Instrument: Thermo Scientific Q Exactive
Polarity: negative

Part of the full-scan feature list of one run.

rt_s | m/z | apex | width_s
76 | 210.931 | 2.1e5 | 54
81 | 235.953 | 3.8e5 | 53
81 | 356.171 | 1.8e5 | 55
89 | 336.898 | 1.2e5 | 53
93 | 278.000 | 1.4e5 | 55
107 | 154.947 | 2.0e5 | 58
116 | 207.994 | 1.7e5 | 12
116 | 300.140 | 1.4e5 | 9
116 | 272.119 | 1.2e5 | 8
117 | 307.129 | 1.9e5 | 9
117 | 199.996 | 1.3e5 | 9
117 | 279.116 | 1.2e5 | 7
117 | 98.949 | 7.0e5 | 13
117 | 100.946 | 2.3e5 | 13
117 | 222.093 | 1.8e5 | 7
117 | 258.103 | 1.7e5 | 8
117 | 500.101 | 1.6e5 | 11
117 | 498.930 | 1.4e5 | 10
117 | 281.132 | 1.3e5 | 9
117 | 268.041 | 1.6e5 | 9
117 | 221.085 | 1.5e5 | 7
118 | 259.111 | 5.8e5 | 6
118 | 301.093 | 1.9e5 | 7
119 | 217.976 | 5.8e5 | 14
119 | 302.137 | 2.1e5 | 7
119 | 260.109 | 1.2e5 | 7
119 | 321.043 | 6.0e5 | 12
119 | 489.277 | 5.9e5 | 15
119 | 288.122 | 5.9e5 | 8
119 | 295.129 | 5.3e5 | 6
119 | 280.117 | 4.1e5 | 7
119 | 308.639 | 2.4e5 | 7
119 | 435.957 | 2.0e5 | 11
120 | 308.137 | 7.3e5 | 8
120 | 220.968 | 2.5e5 | 13
120 | 307.111 | 2.5e5 | 12
120 | 287.114 | 2.5e5 | 8
120 | 218.979 | 2.0e5 | 13
120 | 421.226 | 1.2e5 | 12
120 | 200.986 | 1.2e5 | 17
120 | 535.281 | 1.2e5 | 6
121 | 465.304 | 8.2e5 | 10
121 | 294.122 | 1.8e5 | 16
121 | 306.052 | 1.7e5 | 10
121 | 289.130 | 7.7e5 | 7
121 | 294.104 | 1.9e5 | 7
121 | 282.121 | 1.5e5 | 5
121 | 484.304 | 1.3e5 | 11
122 | 300.122 | 1.8e5 | 7
122 | 266.101 | 1.8e5 | 7
122 | 243.033 | 1.2e5 | 13
122 | 309.174 | 2.2e5 | 9
122 | 317.143 | 1.5e5 | 7
122 | 479.319 | 1.4e5 | 9
122 | 563.255 | 1.2e5 | 6
122 | 315.127 | 5.7e5 | 6
122 | 295.111 | 5.7e5 | 9
122 | 481.299 | 4.1e5 | 9
122 | 216.994 | 3.3e5 | 6
122 | 201.022 | 2.2e5 | 13
122 | 307.064 | 1.6e5 | 11
122 | 353.200 | 1.3e5 | 8
123 | 301.129 | 4.7e5 | 11
123 | 327.180 | 2.1e5 | 9
123 | 239.997 | 1.9e5 | 16
123 | 315.109 | 1.8e5 | 10
123 | 497.184 | 1.2e5 | 12
123 | 250.145 | 3.8e5 | 10
123 | 310.135 | 2.4e5 | 10
123 | 215.997 | 1.3e5 | 15
123 | 268.106 | 1.2e5 | 7
123 | 309.127 | 4.8e5 | 11
123 | 303.127 | 3.7e5 | 9
123 | 267.098 | 1.6e5 | 6
124 | 267.109 | 4.3e5 | 5
124 | 280.040 | 3.1e5 | 5
124 | 326.187 | 8.5e5 | 8
124 | 316.117 | 2.7e5 | 10
124 | 289.122 | 1.4e5 | 7
124 | 535.273 | 1.2e5 | 2
124 | 308.119 | 8.4e5 | 7
124 | 316.134 | 7.2e5 | 9
124 | 302.119 | 1.6e5 | 11
124 | 309.629 | 1.5e5 | 10
124 | 303.629 | 1.4e5 | 10
124 | 301.112 | 1.2e5 | 10
125 | 302.101 | 1.9e5 | 11
125 | 224.062 | 1.2e5 | 6
125 | 246.075 | 2.7e5 | 7
125 | 249.149 | 1.5e5 | 8
126 | 323.124 | 2.6e5 | 7
126 | 547.282 | 2.0e5 | 7
126 | 283.110 | 4.4e5 | 7
127 | 304.135 | 2.4e5 | 7
127 | 315.136 | 1.9e5 | 9
127 | 535.281 | 1.6e5 | 5
127 | 653.300 | 2.2e5 | 7
127 | 299.629 | 2.1e5 | 6
127 | 537.324 | 1.7e5 | 8
127 | 230.013 | 1.3e5 | 12
127 | 284.606 | 1.4e5 | 6
127 | 553.319 | 1.3e5 | 9
127 | 289.111 | 1.3e5 | 8
127 | 318.011 | 1.2e5 | 7
128 | 817.501 | 3.1e5 | 5
128 | 247.082 | 2.9e5 | 6
128 | 213.964 | 2.8e5 | 18
128 | 230.997 | 1.4e5 | 16
128 | 841.501 | 8.6e5 | 6
128 | 321.174 | 5.2e5 | 6
128 | 497.293 | 2.5e5 | 8
128 | 317.212 | 1.9e5 | 6
128 | 471.149 | 1.7e5 | 7
128 | 263.583 | 1.6e5 | 5
128 | 324.132 | 4.1e5 | 9
129 | 315.196 | 1.8e5 | 5
129 | 105.920 | 1.6e5 | 16
129 | 223.134 | 4.3e5 | 6
129 | 294.627 | 1.7e5 | 4
129 | 761.216 | 1.3e5 | 5
129 | 815.486 | 1.2e5 | 6
129 | 297.243 | 2.3e5 | 5
129 | 287.619 | 2.1e5 | 4
129 | 315.978 | 1.4e5 | 12
130 | 280.612 | 7.1e5 | 6
130 | 243.992 | 2.5e5 | 17
130 | 268.997 | 2.4e5 | 10
130 | 495.278 | 1.8e5 | 7
130 | 183.175 | 1.8e5 | 5
130 | 239.013 | 9.2e5 | 9
130 | 297.127 | 6.9e5 | 11
130 | 257.176 | 3.2e5 | 5
130 | 293.612 | 2.8e5 | 11
130 | 551.267 | 2.2e5 | 7
130 | 217.017 | 2.2e5 | 9
130 | 269.212 | 1.8e5 | 6
130 | 434.238 | 1.5e5 | 6
130 | 430.205 | 1.4e5 | 5
130 | 560.235 | 1.2e5 | 6
131 | 290.083 | 3.5e5 | 6
131 | 229.958 | 3.2e5 | 22
131 | 229.181 | 1.7e5 | 5
131 | 303.109 | 6.3e5 | 7
131 | 281.620 | 2.0e5 | 5
132 | 277.598 | 1.3e5 | 6
132 | 295.121 | 1.3e5 | 11
132 | 255.088 | 4.1e5 | 5
132 | 249.078 | 3.6e5 | 6
132 | 307.627 | 3.6e5 | 8
132 | 497.167 | 7.2e5 | 5
132 | 203.002 | 2.4e5 | 9
132 | 209.118 | 2.2e5 | 6
132 | 451.273 | 1.9e5 | 5
132 | 317.125 | 1.5e5 | 18
132 | 225.133 | 1.2e5 | 5
133 | 239.129 | 2.5e5 | 6
134 | 304.117 | 2.4e5 | 17
134 | 483.151 | 1.4e5 | 5
134 | 354.174 | 1.3e5 | 5
134 | 207.102 | 1.2e5 | 6
134 | 241.072 | 8.2e5 | 5
134 | 234.064 | 1.8e5 | 5
135 | 513.288 | 2.4e5 | 11
135 | 475.180 | 2.0e5 | 6
135 | 269.131 | 2.0e5 | 6
135 | 247.072 | 1.4e5 | 5
135 | 207.012 | 1.3e5 | 7
136 | 299.611 | 1.4e5 | 15
137 | 301.627 | 3.1e5 | 8
137 | 221.083 | 2.7e5 | 5
137 | 313.238 | 1.2e5 | 6
137 | 793.501 | 1.4e5 | 5
138 | 430.332 | 4.5e5 | 6
138 | 308.635 | 4.3e5 | 8
138 | 440.316 | 1.4e5 | 5
138 | 428.317 | 1.4e5 | 5
138 | 426.301 | 2.6e5 | 4
138 | 271.228 | 2.3e5 | 5
138 | 181.087 | 1.7e5 | 8
138 | 137.024 | 1.4e5 | 6
138 | 665.314 | 1.3e5 | 6
138 | 300.619 | 3.2e5 | 19
138 | 473.164 | 3.0e5 | 7
138 | 637.282 | 2.1e5 | 8
139 | 416.317 | 2.5e5 | 5
139 | 232.024 | 1.3e5 | 5
139 | 297.108 | 5.1e5 | 8
139 | 402.300 | 2.8e5 | 5
140 | 171.012 | 4.6e5 | 8
140 | 312.132 | 2.5e5 | 4
140 | 772.515 | 1.2e5 | 5
140 | 367.357 | 4.2e5 | 7
140 | 348.141 | 3.4e5 | 4
140 | 394.332 | 2.5e5 | 4
140 | 277.145 | 2.4e5 | 7
140 | 745.501 | 1.5e5 | 4
140 | 473.257 | 1.5e5 | 5
140 | 283.127 | 1.3e5 | 4
140 | 743.485 | 1.3e5 | 3
140 | 382.332 | 3.9e5 | 5
